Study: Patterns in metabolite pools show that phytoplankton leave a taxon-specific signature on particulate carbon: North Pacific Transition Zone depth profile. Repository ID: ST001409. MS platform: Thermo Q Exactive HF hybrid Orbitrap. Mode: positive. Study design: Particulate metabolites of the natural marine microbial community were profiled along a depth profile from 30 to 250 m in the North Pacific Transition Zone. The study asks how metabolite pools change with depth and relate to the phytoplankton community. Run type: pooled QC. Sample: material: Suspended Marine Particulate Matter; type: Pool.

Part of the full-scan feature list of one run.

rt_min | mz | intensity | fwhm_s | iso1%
6.25 | 284.295 | 3.0e4 | 5 | -
6.26 | 192.123 | 1.3e5 | 29 | -
6.26 | 206.129 | 3.5e4 | 23 | -
6.26 | 180.045 | 3.3e4 | 16 | -
6.26 | 60.082 | 3.1e4 | 18 | -
6.29 | 318.170 | 3.3e4 | 5 | -
6.29 | 154.086 | 3.0e4 | 11 | -
6.31 | 161.082 | 3.5e4 | 9 | -
6.31 | 179.082 | 3.4e4 | 6 | -
6.31 | 229.155 | 3.2e4 | 13 | -
6.31 | 151.123 | 3.2e4 | 7 | -
6.31 | 328.842 | 3.1e4 | 6 | -
6.32 | 188.092 | 1.2e5 | 18 | -
6.34 | 153.066 | 5.7e4 | 140 | -
6.36 | 210.160 | 1.5e5 | 254 | -
6.36 | 100.059 | 3.7e4 | 60 | -
6.36 | 172.097 | 3.7e4 | 22 | -
6.36 | 133.076 | 3.4e4 | 16 | -
6.36 | 330.264 | 3.1e4 | 17 | -
6.37 | 247.167 | 1.5e5 | 283 | -
6.37 | 175.087 | 5.7e4 | 401 | -
6.37 | 136.022 | 5.1e4 | 63 | -
6.37 | 147.931 | 4.9e4 | 59 | -
6.37 | 115.087 | 4.7e4 | 57 | -
6.37 | 336.326 | 3.7e4 | 27 | -
6.37 | 174.103 | 3.6e4 | 14 | -
6.37 | 218.104 | 3.2e4 | 12 | -
6.37 | 168.088 | 3.2e4 | 14 | -
6.37 | 106.053 | 3.1e4 | 10 | -
6.37 | 177.102 | 3.0e4 | 6 | -
6.39 | 422.184 | 5.5e4 | 69 | -
6.40 | 195.113 | 5.8e4 | 61 | -
6.40 | 313.044 | 3.5e4 | 13 | -
6.40 | 176.118 | 3.5e4 | 32 | -
6.42 | 275.143 | 6.0e4 | 48 | -
6.42 | 138.091 | 4.0e4 | 40 | -
6.42 | 153.139 | 3.6e4 | 16 | -
6.42 | 315.044 | 3.5e4 | 5 | -
6.43 | 563.135 | 1.4e5 | 30 | -
6.43 | 182.104 | 1.3e5 | 25 | -
